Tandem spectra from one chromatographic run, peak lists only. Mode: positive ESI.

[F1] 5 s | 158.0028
55.9348 5%
78.9972 9%
97.0076 42%
106.9919 47%
125.0025 100%
128.9506 6%
135.9453 3%
146.9613 4%

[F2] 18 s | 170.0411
56.9653 10%
58.0656 4%
82.0138 4%
84.9598 20%
86.9559 7%
86.9640 4%
86.9926 6%
88.9527 26%
100.0243 21%
100.9910 4%
101.0194 6%
101.0253 4%
102.9702 4%
105.0033 11%
106.9631 6%
107.9599 8%
110.0088 9%
118.0349 38%
119.0299 53%
120.0321 7%
126.0914 10%
128.0193 100%
129.0211 24%
130.0167 14%
136.0456 19%
137.0403 27%
146.0299 81%
147.0245 94%
148.0268 15%
151.0863 7%
152.1069 7%
153.1020 7%
164.0404 14%
165.0068 4%
165.0353 23%
167.9671 4%

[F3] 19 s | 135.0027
56.9653 13%
74.9312 6%
84.9598 100%
86.0965 5%
91.0228 6%
92.9496 4%
97.0077 8%
100.0237 5%
102.9703 23%
111.0234 9%
113.0187 4%
119.9877 4%
120.0238 11%
120.9808 10%
122.0192 8%
128.0193 12%

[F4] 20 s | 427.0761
98.9755 5%
116.9857 5%
143.0017 6%
144.9809 4%
158.9961 18%
162.9921 4%
170.9962 20%
177.0070 10%
182.9972 5%
189.0067 18%
201.0072 29%
219.0174 21%
232.9280 4%
237.0283 14%
243.0175 29%
261.0281 100%
262.0323 3%
265.0238 5%
273.0279 5%
279.0382 36%
291.0378 14%
321.0496 23%
427.0732 4%

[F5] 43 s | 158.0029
55.9349 5%
78.9972 9%
97.0077 42%
106.9920 45%
125.0026 100%
128.9507 5%
146.9613 3%

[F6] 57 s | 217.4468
56.9651 7%
72.0811 6%
84.9598 60%
102.9703 10%
149.0118 8%
161.9584 4%
172.1332 5%
177.0073 6%
182.9361 14%
190.0859 6%
191.9414 31%
194.0766 6%
194.9434 40%
199.9967 10%
200.1281 100%
200.1648 6%
200.9465 23%
205.9383 4%

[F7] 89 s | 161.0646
56.9652 6%
72.0811 5%
72.9374 5%
84.9598 100%
90.9476 5%
97.0077 4%
100.0757 5%
102.9703 22%
113.9637 30%
114.1277 9%
116.0019 3%
120.9808 10%
125.0025 5%
125.9862 4%
126.0438 6%
131.9742 14%
134.0123 5%
138.0341 21%
139.0515 15%
143.9969 10%
161.0639 16%

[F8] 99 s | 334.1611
84.9599 4%
90.9767 11%
183.0993 100%
227.2007 15%
228.2039 4%
232.9276 3%
311.8873 4%
313.8603 3%
329.8951 4%
334.1594 11%

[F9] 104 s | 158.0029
78.9972 8%
97.0076 43%
106.9919 45%
125.0025 100%
128.9506 3%

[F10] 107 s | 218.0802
56.9652 8%
72.0810 5%
84.9598 47%
88.9526 6%
102.9703 8%
131.0015 7%
149.0120 8%
162.9206 6%
172.9520 5%
180.9310 12%
182.9362 14%
191.0588 5%
191.9411 47%
192.9409 6%
194.9434 44%
199.9964 8%
200.1280 100%
200.1651 7%
200.9257 15%
200.9467 22%
203.9336 5%
208.9265 5%
218.0805 17%

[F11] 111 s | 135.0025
56.9652 17%
57.0339 4%
84.9598 100%
92.9496 4%
97.0076 9%
97.0226 4%
102.9702 24%
111.0202 6%
117.0698 4%
120.9808 11%
125.0025 3%
125.9862 3%
128.0194 4%

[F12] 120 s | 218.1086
56.9653 7%
72.0811 3%
84.9598 45%
88.9526 7%
102.9703 10%
131.0015 9%
149.0123 17%
155.0700 6%
157.0762 25%
162.9208 7%
172.9525 8%
177.0065 3%
180.9305 13%
182.9361 14%
191.0591 7%
191.9415 33%
192.9410 6%
194.9435 35%
199.9963 6%
200.0704 5%
200.1281 100%
200.1644 7%
200.9257 15%
200.9465 22%
201.1312 3%
201.9452 3%
208.9256 7%
212.9391 6%
218.1083 62%

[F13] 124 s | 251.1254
56.9651 1%
59.0495 1%
84.9598 15%
102.0915 1%
102.9700 1%
138.0546 1%
158.9276 7%
174.9842 1%
176.9385 7%
186.9227 2%
190.1221 1%
194.9495 1%
198.0014 1%
201.0076 4%
204.9333 9%
208.9535 1%
209.1649 1%
210.9841 6%
214.9182 5%
217.1067 1%
222.9432 4%
222.9616 2%
225.9467 1%
228.9950 4%
232.9281 32%
232.9514 1%
233.9676 3%
234.9514 3%
239.9445 2%
251.1251 100%

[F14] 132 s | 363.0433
84.9597 8%
180.0444 6%
198.0549 4%
208.0394 25%
226.0499 12%
232.9282 6%
250.9372 3%
305.1564 10%
317.0360 7%
335.0478 38%
336.0499 3%
344.0541 4%
353.0593 100%
354.0623 7%
363.0435 46%

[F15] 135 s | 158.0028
78.9972 10%
97.0076 41%
106.9919 49%
125.0025 100%

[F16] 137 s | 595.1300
100.9019 4%
279.0911 4%
301.0719 5%
317.0466 100%
318.0519 5%
335.0484 12%
344.0541 6%
353.0594 5%
371.0695 14%
427.6800 3%
485.3058 15%
486.2997 3%

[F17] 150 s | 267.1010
89.0596 4%
226.0751 21%
234.9520 7%
244.0854 100%
244.9358 28%
245.0890 6%
262.0959 20%
262.9464 6%

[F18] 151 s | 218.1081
56.9653 8%
84.9599 31%
95.0604 14%
102.9701 7%
105.0334 8%
131.0015 7%
149.0125 16%
162.9209 7%
172.9533 11%
177.0074 7%
180.9312 10%
190.0873 4%
191.9418 19%
194.9438 20%
198.9417 5%
199.9967 10%
200.1281 100%
200.1648 6%
200.9263 8%
200.9467 12%
208.9266 6%
208.9546 5%
218.1083 51%

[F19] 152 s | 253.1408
56.9652 7%
84.9597 9%
185.0119 6%
203.0227 16%
203.9340 8%
212.9398 9%
217.9317 7%
221.0336 3%
226.9363 7%
230.9299 8%
232.9352 3%
234.9516 57%
235.9503 7%
247.0493 4%
248.9404 19%
253.1406 100%

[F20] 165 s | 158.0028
78.9971 9%
97.0076 41%
106.9919 46%
125.0024 100%

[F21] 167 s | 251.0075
56.9658 8%
84.9597 7%
193.0835 7%
194.9994 5%
205.0018 5%
206.9811 4%
223.0130 100%
224.0136 6%
224.9922 40%
227.0347 69%
228.0352 18%
229.0135 13%
229.0320 7%
230.0144 4%
231.0107 5%
241.0234 95%
242.0238 6%
243.0026 31%
245.0446 3%
251.0076 14%

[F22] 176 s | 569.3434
100.0756 12%
168.1383 100%
202.1074 26%

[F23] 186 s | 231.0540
56.9652 21%
72.0811 4%
75.0443 6%
84.9598 27%
86.0965 5%
100.9910 7%
102.9705 4%
112.9912 6%
119.0017 5%
131.0017 28%
149.0123 100%
157.0175 5%
161.9590 3%
166.9501 7%
167.0229 26%
169.0284 3%
175.0278 13%
175.9555 28%
184.9607 16%
185.0123 4%
188.0356 6%
190.9445 6%
191.9409 4%
192.9110 8%
197.0414 7%
203.0231 8%
203.9350 8%
208.9551 55%
212.9400 6%
217.9325 6%
226.9381 5%
226.9664 13%
231.0546 21%

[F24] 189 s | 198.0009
84.9598 4%
106.9920 6%
125.0026 12%
156.9745 8%
158.0029 6%
174.9850 100%
176.0131 4%
179.9903 5%
198.0009 36%

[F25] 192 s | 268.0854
171.0330 7%
189.0434 6%
209.0485 6%
227.0592 49%
245.0697 100%
246.0731 4%
263.0801 40%

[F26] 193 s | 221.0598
56.9653 7%
84.9598 5%
90.9767 48%
102.0915 3%
156.9744 7%
157.0171 6%
174.9850 100%
175.0277 37%
179.9903 5%
193.0385 14%
198.0009 38%

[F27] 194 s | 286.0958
84.9599 5%
227.0588 9%
234.9516 17%
244.9360 100%
245.0696 37%
245.9362 9%
258.9374 6%
262.9465 27%
263.0799 18%
263.9461 4%
267.9521 7%
268.9194 8%

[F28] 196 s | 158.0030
78.9973 8%
97.0077 42%
106.9920 45%
125.0026 100%

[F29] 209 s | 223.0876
56.9653 3%
73.0288 4%
84.9599 6%
90.9767 3%
113.9638 3%
136.1121 3%
155.9748 5%
158.9702 4%
174.9846 10%
175.9848 4%
176.9808 100%
177.0068 4%
177.9566 3%
181.1332 5%
181.9859 5%
194.9913 17%
195.1495 10%
199.9966 89%
200.9726 3%
223.0879 19%

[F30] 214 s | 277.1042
84.9597 3%
171.1381 1%
204.9345 4%
213.9231 6%
219.0991 1%
222.9441 1%
230.9306 1%
231.9333 2%
232.9291 1%
234.9283 1%
234.9517 25%
235.9513 18%
236.9210 2%
236.9493 12%
245.9096 1%
248.9403 4%
250.9384 1%
252.9617 1%
253.9628 1%
257.9681 3%
258.9677 5%
259.9640 1%
260.9145 1%
265.9110 4%
274.9170 2%
277.1047 100%

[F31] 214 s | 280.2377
84.9598 10%
204.0432 3%
216.9511 10%
234.9511 75%
244.0095 4%
244.9354 3%
252.9112 3%
252.9623 4%
257.9675 59%
263.2115 41%
264.2145 3%
280.2380 100%

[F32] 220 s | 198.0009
84.9598 6%
97.0076 3%
106.9921 10%
125.0026 24%
156.9744 9%
158.0030 11%
174.9851 100%
175.9557 4%
176.0133 7%
179.9903 4%
198.0010 38%

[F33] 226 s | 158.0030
78.9972 8%
97.0077 44%
106.9920 44%
125.0026 100%

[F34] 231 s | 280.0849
56.9652 11%
84.9599 9%
103.0067 17%
121.0172 17%
124.0871 7%
156.0117 6%
185.0483 3%
187.0644 3%
204.0440 11%
213.0800 15%
216.9515 17%
231.0903 31%
234.9510 100%
239.0592 4%
244.9364 7%
249.1010 12%
252.9124 5%
252.9623 7%
257.0695 42%
257.9675 81%
265.1098 4%
275.0799 94%
276.0842 5%

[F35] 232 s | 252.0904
56.9652 14%
84.9598 22%
102.9702 5%
175.9555 8%
185.0855 5%
201.0072 9%
201.0801 5%
203.0953 35%
203.9343 32%
208.9275 5%
210.9848 8%
212.9396 38%
217.9316 45%
221.1065 10%
221.9453 5%
224.1285 3%
226.9372 50%
228.9966 5%
229.0745 59%
230.0008 5%
234.9522 16%
247.0851 100%

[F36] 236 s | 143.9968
56.9652 7%
70.0129 4%
79.0180 27%
84.9598 100%
88.0232 12%
97.0076 4%
98.0964 4%
102.9702 23%
120.0236 14%
120.9808 9%
121.9661 5%
122.0192 7%

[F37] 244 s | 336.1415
71.0495 3%
81.0703 4%
84.0808 4%
84.9599 5%
90.9767 4%
99.0440 3%
123.1168 4%
202.1071 3%
214.0323 35%
266.9463 3%
277.1384 3%
290.8964 92%
294.8504 3%
294.9175 55%
295.9171 5%
308.9072 75%
312.9286 13%
318.9016 5%
336.1418 100%

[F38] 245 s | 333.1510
93.0697 3%
95.0857 3%
105.0334 7%
123.1172 3%
135.0032 49%
149.0599 100%
150.0632 20%
227.2006 43%
236.9653 5%
251.1633 4%
293.8913 3%
320.8809 3%
333.1528 64%

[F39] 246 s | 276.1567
56.9652 6%
84.9598 6%
133.0644 3%
207.0334 6%
225.0436 83%
226.0465 7%
234.9518 100%
235.9510 9%
243.0540 41%
244.0576 3%
252.9621 6%
253.0385 3%
254.0773 5%
257.9677 18%
276.1567 95%

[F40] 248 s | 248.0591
56.9652 14%
84.9597 10%
161.0130 4%
184.9691 39%
185.0487 12%
201.0075 8%
203.0587 8%
207.0328 5%
225.0435 100%
226.0481 4%
230.1379 5%
230.9314 4%
243.0540 52%

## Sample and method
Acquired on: Q Exactive
Study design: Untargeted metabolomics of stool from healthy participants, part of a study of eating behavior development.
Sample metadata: run type: blank; method: C18 RP-UHPLC, Q Exactive, positive mode
Data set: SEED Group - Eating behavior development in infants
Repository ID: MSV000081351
